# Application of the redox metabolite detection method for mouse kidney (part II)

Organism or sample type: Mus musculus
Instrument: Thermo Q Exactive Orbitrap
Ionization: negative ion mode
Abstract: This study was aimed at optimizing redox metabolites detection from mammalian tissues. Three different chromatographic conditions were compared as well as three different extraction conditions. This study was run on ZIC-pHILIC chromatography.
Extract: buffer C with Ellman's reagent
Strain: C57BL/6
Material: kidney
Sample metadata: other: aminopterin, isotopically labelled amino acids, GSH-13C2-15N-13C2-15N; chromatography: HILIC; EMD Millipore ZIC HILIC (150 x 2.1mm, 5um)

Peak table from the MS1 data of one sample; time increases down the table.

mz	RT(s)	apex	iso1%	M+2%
235.014	652	1.4e5	-	-
462.896	652	8.0e4	-	-
244.970	652	7.2e4	-	-
326.962	652	7.1e4	-	-
105.757	652	6.5e4	-	-
437.019	653	6.4e5	16	-
459.000	653	1.6e5	-	-
497.055	653	1.5e5	15	-
161.046	654	7.3e5	-	-
135.035	654	6.7e5	-	-
115.076	654	6.4e5	10	-
306.940	654	4.0e5	15	-
88.004	654	2.7e5	-	-
359.120	654	1.8e5	-	-
135.038	654	1.7e5	-	-
219.036	654	1.1e5	-	-
309.992	654	1.1e5	-	-
141.019	654	1.1e5	-	-
546.987	654	1.0e5	-	-
468.914	654	9.6e4	-	-
135.072	654	8.8e4	-	-
279.052	654	7.4e4	-	-
327.977	654	7.3e4	-	-
279.233	654	7.2e4	-	-
528.960	654	7.2e4	-	-
417.041	656	8.3e4	-	-
395.064	657	7.9e5	23	6
282.020	657	5.1e5	-	-
157.012	657	3.9e5	-	-
368.009	657	3.4e5	-	-
365.084	657	2.9e5	-	-
72.993	657	2.7e5	-	-
394.068	657	2.3e5	-	-
351.038	657	2.1e5	6	-
325.520	657	1.9e5	-	-
263.038	657	1.8e5	-	-
332.063	657	1.5e5	-	-
560.142	657	1.4e5	49	-
289.140	657	1.3e5	-	-
279.566	657	1.3e5	-	-
567.054	657	1.2e5	-	-
135.020	657	1.1e5	-	-
342.939	657	9.7e4	-	-
155.108	657	8.9e4	-	-
319.044	657	8.4e4	-	-
342.948	657	8.1e4	-	-
576.031	657	7.4e4	-	-
426.043	657	7.3e4	-	-
228.984	657	7.2e4	-	-
595.140	657	7.2e4	-	-
298.060	657	7.1e4	-	-
320.997	657	6.9e4	-	-
685.011	657	6.8e4	-	-
390.036	657	6.8e4	-	-
313.081	657	6.6e4	-	-
505.989	658	5.4e5	-	-
310.988	658	3.2e5	-	-
402.995	658	3.0e5	12	-
527.957	658	2.9e5	-	-
224.033	658	1.5e5	-	-
263.475	659	3.4e5	28	-
112.988	659	1.4e5	-	-
363.068	659	1.2e5	-	-
366.108	659	1.0e5	-	-
254.989	659	9.9e4	-	-
244.962	659	9.1e4	-	-
353.009	659	8.7e4	-	-
282.522	659	8.1e4	-	-
264.474	659	7.3e4	-	-
135.013	659	6.6e4	-	-
317.147	660	2.2e5	6	-
75.009	661	5.8e5	-	-
135.036	661	4.4e5	-	-
372.004	661	2.6e5	10	-
240.547	661	1.9e5	-	-
652.049	661	1.9e5	25	-
439.019	661	1.2e5	-	-
239.004	661	1.1e5	-	-
142.999	661	1.1e5	-	-
587.031	661	9.9e4	47	-
388.966	661	9.4e4	-	-
326.021	661	7.2e4	-	-
230.997	662	3.3e5	12	-
482.102	663	5.4e5	19	6
152.989	663	5.2e5	-	-
251.104	663	1.2e5	-	-
365.036	663	1.0e5	6	-
206.989	663	9.5e4	-	-
132.030	663	8.8e4	-	-
149.097	663	7.1e4	-	-
207.114	663	6.7e4	-	-
393.008	665	5.0e5	-	-
570.074	665	1.9e5	17	-
274.105	665	8.1e4	-	-
282.084	667	9.4e4	-	-
592.056	667	9.1e4	-	-
185.155	667	8.9e4	-	-
180.522	670	7.0e5	-	-
78.959	670	4.7e5	-	-
384.033	670	4.1e5	12	1
460.028	670	2.3e5	-	-
454.076	670	2.2e5	13	-
177.546	670	2.1e5	-	-
536.069	670	1.3e5	19	-
482.010	670	1.3e5	-	-
465.151	670	1.3e5	-	-
144.111	670	1.1e5	-	-
135.045	670	7.6e4	-	-
166.023	670	7.5e4	-	-
406.015	670	7.4e4	-	-
403.148	670	7.0e4	-	-
586.104	670	6.8e4	-	-
118.999	672	8.1e5	-	-
378.081	672	2.2e5	-	-
289.115	672	1.2e5	-	-
377.013	672	8.1e4	-	-
332.110	672	7.3e4	-	-
383.047	672	6.9e4	-	-
309.507	673	8.2e5	19	-
310.114	674	2.2e5	-	-
620.023	674	1.2e5	25	-
135.036	676	1.8e5	-	-
206.031	676	1.4e5	-	-
241.012	676	1.2e5	-	-
105.936	676	8.3e4	-	-
299.065	676	7.6e4	-	-
203.104	678	1.9e5	-	-
161.009	678	1.0e5	-	-
373.066	678	7.9e4	-	-
149.009	680	2.0e5	-	-
481.001	680	1.8e5	-	-
371.539	680	1.7e5	-	-
137.041	680	1.4e5	-	-
482.996	680	6.6e4	-	-
146.046	683	5.9e5	-	-
367.052	683	3.4e5	17	-
78.959	683	3.2e5	-	-
197.977	683	1.7e5	-	-
297.071	683	1.7e5	-	-
744.084	683	1.6e5	-	-
318.095	683	1.5e5	-	-
289.068	683	1.1e5	-	-
224.916	683	1.1e5	-	-
447.063	683	9.9e4	-	-
206.968	683	8.3e4	-	-
199.000	683	7.9e4	-	-
225.985	683	7.8e4	-	-
148.033	683	7.6e4	-	-
199.970	683	7.4e4	-	-
119.035	683	6.5e4	-	-
344.160	684	1.7e5	15	-
263.041	685	6.3e5	-	-
168.981	685	5.2e5	-	-
361.019	685	2.0e5	-	-
98.025	685	7.2e4	-	-
339.037	686	2.1e5	9	-
383.001	686	7.6e4	-	-
632.100	687	1.2e5	-	-
261.073	687	1.1e5	-	-
163.062	687	7.5e4	-	-
91.040	687	7.0e4	-	-
304.079	688	7.8e4	-	-
190.036	689	7.0e5	7	-
76.970	689	4.2e5	-	-
285.023	689	1.7e5	-	-
237.125	689	1.5e5	17	-
380.048	689	1.4e5	-	-
74.994	689	1.2e5	-	-
483.126	689	1.2e5	-	-
242.057	689	9.0e4	-	-
154.947	689	8.7e4	-	-
102.056	689	8.3e4	-	-
188.020	689	8.1e4	-	-
192.920	689	6.9e4	-	-
331.070	689	6.8e4	-	-
290.099	691	2.1e5	-	-
221.030	691	1.7e5	-	-
189.088	691	1.2e5	-	-
297.912	691	1.1e5	-	-
136.962	691	8.0e4	-	-
205.035	693	2.4e5	-	-
296.026	693	1.9e5	-	-
197.996	693	1.5e5	-	-
403.113	693	9.6e4	-	-
281.015	695	3.5e5	-	-
353.005	696	2.3e5	11	-
262.953	696	2.0e5	-	-
94.993	696	1.3e5	-	-
260.125	696	7.8e4	-	-
353.037	697	1.0e5	-	-
265.020	698	4.8e5	-	-
278.015	698	2.5e5	-	-
121.041	698	1.1e5	-	-
128.968	698	9.2e4	-	-
166.044	698	8.4e4	-	-
228.921	698	7.3e4	-	-
263.004	698	7.0e4	-	-
179.020	698	6.9e4	-	-
230.929	698	6.8e4	-	-
200.965	700	7.6e5	-	-
110.970	700	4.9e5	-	-
166.975	700	4.5e5	-	-
209.976	700	2.5e5	-	-
150.963	700	1.6e5	-	-
208.947	700	1.5e5	-	-
186.965	700	1.4e5	-	-
144.946	700	1.0e5	-	-
216.934	700	9.6e4	-	-
90.992	700	9.4e4	-	-
172.970	700	9.3e4	-	-
321.131	700	8.7e4	-	-
348.917	700	8.6e4	-	-
184.938	700	7.3e4	-	-
220.940	701	1.0e5	-	-
364.053	701	9.7e4	-	-
287.953	702	4.2e5	-	-
89.991	702	2.3e5	-	-
289.949	702	1.5e5	19	-
582.980	702	1.4e5	-	-
290.947	702	1.2e5	-	-
132.995	702	9.8e4	-	-
269.943	702	9.2e4	-	-
290.986	702	7.8e4	25	-
270.939	704	3.1e5	-	-
366.928	706	2.0e5	-	-
204.999	707	5.7e5	-	-
588.076	707	2.3e5	-	-
208.938	707	1.9e5	-	-
182.010	707	1.0e5	-	-
665.217	707	8.5e4	34	-
633.129	707	8.3e4	31	-
340.931	707	7.7e4	-	-
293.534	707	6.7e4	-	-
313.004	709	5.6e5	9	-
351.057	709	3.3e5	22	-
168.964	709	2.7e5	-	-
390.982	709	2.2e5	15	12
138.971	709	1.8e5	-	-
312.008	709	1.6e5	-	-
216.981	709	1.4e5	-	-
116.983	709	1.3e5	-	-
275.017	709	8.0e4	-	-
272.883	709	7.3e4	-	-
389.986	709	6.6e4	-	-
611.147	710	6.3e5	21	9
273.002	710	2.7e5	-	-
305.069	711	2.7e5	20	-
142.015	711	2.5e5	-	-
78.959	711	1.8e5	-	-
219.015	711	1.7e5	-	-
224.907	711	1.5e5	-	-
218.944	711	1.2e5	-	-
192.910	711	8.6e4	-	-
247.057	711	7.0e4	-	-
306.998	711	6.8e4	-	-
370.970	712	6.8e4	-	-
216.910	713	8.8e5	-	-
194.928	713	6.6e5	-	-
174.937	713	3.6e5	-	-
98.956	713	2.1e5	-	-
252.915	713	1.6e5	-	-
194.937	713	1.4e5	-	-
238.892	713	1.1e5	-	-
152.918	713	1.0e5	-	-
304.982	713	7.2e4	-	-
110.025	713	7.1e4	-	-
119.050	713	6.9e4	-	-
288.987	714	2.1e5	-	-
336.859	714	1.2e5	-	-
336.869	714	8.1e4	-	-
154.015	715	8.8e5	9	-
118.942	715	7.6e5	-	-
216.015	715	6.0e5	10	-
365.037	715	3.3e5	14	-
158.935	715	2.9e5	-	-
124.017	715	2.9e5	-	-
216.919	715	2.3e5	-	-
394.966	715	2.3e5	18	12
294.994	715	2.2e5	-	-
272.992	715	1.9e5	-	-
270.925	715	1.9e5	-	-
125.024	715	1.5e5	-	-
285.988	715	1.1e5	-	-
339.027	715	9.0e4	-	-
260.873	715	8.7e4	-	-
232.884	715	7.9e4	-	-
303.998	715	7.8e4	-	-
250.145	715	7.6e4	-	-
238.901	715	7.6e4	-	-
161.046	715	6.7e4	-	-
371.975	715	6.7e4	-	-
372.971	716	2.0e5	16	-
503.981	717	8.7e4	-	-
127.076	717	6.6e4	-	-
157.014	720	7.6e5	-	-
442.018	720	4.8e5	10	-
317.936	720	1.1e5	-	-
339.918	720	1.1e5	-	-
153.992	720	9.7e4	-	-
117.929	720	8.6e4	-	-
241.144	720	7.9e4	-	-
89.024	722	4.0e5	-	-
80.965	722	2.2e5	-	-
189.041	722	8.8e4	-	-
302.065	722	7.4e4	-	-
198.986	724	6.2e5	-	-
155.993	724	4.5e5	-	-
205.035	724	4.0e5	-	-
110.991	724	3.8e5	-	-
460.900	724	3.8e5	-	-
125.002	724	1.4e5	-	-
108.992	724	1.3e5	-	-
125.995	724	8.8e4	-	-
554.125	724	8.3e4	-	-
258.891	724	7.4e4	-	-
281.969	724	7.3e4	-	-
259.022	724	6.9e4	-	-
366.970	724	6.8e4	-	-
108.004	726	8.9e5	-	-
197.977	726	8.8e5	-	-
122.991	726	8.2e5	-	-
458.903	726	7.0e5	-	-
197.994	726	6.8e5	-	-
213.982	726	6.8e5	11	-
338.989	726	6.0e5	-	-
98.490	726	3.2e5	-	-
124.994	726	2.3e5	-	-
317.945	726	1.6e5	-	-
418.963	726	1.5e5	-	-
253.944	726	1.3e5	-	-
339.928	726	1.1e5	-	-
206.950	726	1.1e5	-	-
235.943	726	1.0e5	-	-
170.028	726	8.0e4	-	-
219.969	728	7.8e5	15	-
151.994	728	3.6e5	-	-
297.912	728	3.0e5	-	-
107.991	728	2.6e5	-	-
136.994	728	2.0e5	-	-
135.986	728	1.9e5	-	-
154.947	728	9.3e4	-	-
224.083	728	8.6e4	-	-
154.996	728	7.3e4	-	-
286.919	730	5.9e5	-	-
259.961	730	3.6e5	-	-
229.959	730	2.9e5	-	-
154.985	730	1.9e5	-	-
169.992	730	1.6e5	-	-
293.937	730	1.4e5	-	-
161.009	730	1.4e5	-	-
459.906	730	1.2e5	-	-
360.971	730	9.7e4	-	-
127.999	730	7.4e4	-	-
359.909	730	7.4e4	-	-
301.531	730	7.2e4	-	-
318.512	730	6.6e4	-	-
90.971	733	6.1e5	-	-
638.033	733	1.2e5	-	-
256.236	733	1.2e5	-	-
184.986	733	1.1e5	-	-
325.184	733	8.1e4	-	-
230.530	735	2.6e5	-	-
462.067	735	1.9e5	22	-
325.933	735	1.7e5	-	-
74.994	735	1.5e5	-	-
197.912	735	1.2e5	-	-
604.071	737	1.3e5	-	-
286.934	737	1.1e5	-	-
383.986	737	8.7e4	-	-
264.952	739	3.3e5	-	-
152.927	739	8.2e4	-	-
640.142	739	7.1e4	-	-
369.000	739	7.1e4	-	-
173.009	741	8.9e5	-	-
158.944	741	1.7e5	-	-
404.132	742	8.4e4	-	-
74.994	743	9.9e4	-	-
136.962	743	7.5e4	-	-
625.189	747	2.1e5	-	-
192.920	748	1.0e5	-	-
188.020	750	8.5e4	-	-
103.999	750	7.0e4	-	-
116.983	757	5.2e5	-	-
360.971	757	1.1e5	-	-
125.024	757	1.1e5	-	-
112.988	757	9.7e4	-	-
127.999	757	9.4e4	-	-
168.991	757	8.4e4	-	-
172.025	759	1.5e5	-	-
312.036	761	1.3e5	18	-
341.060	763	1.8e5	9	9
147.030	765	5.2e5	8	-
289.010	765	3.0e5	-	-
163.025	765	9.1e4	-	-
261.007	765	8.0e4	-	-
616.978	765	7.3e4	25	-
361.042	767	1.2e5	-	-
644.976	767	9.6e4	16	-
601.010	768	6.2e5	18	4
622.994	768	3.1e5	14	6
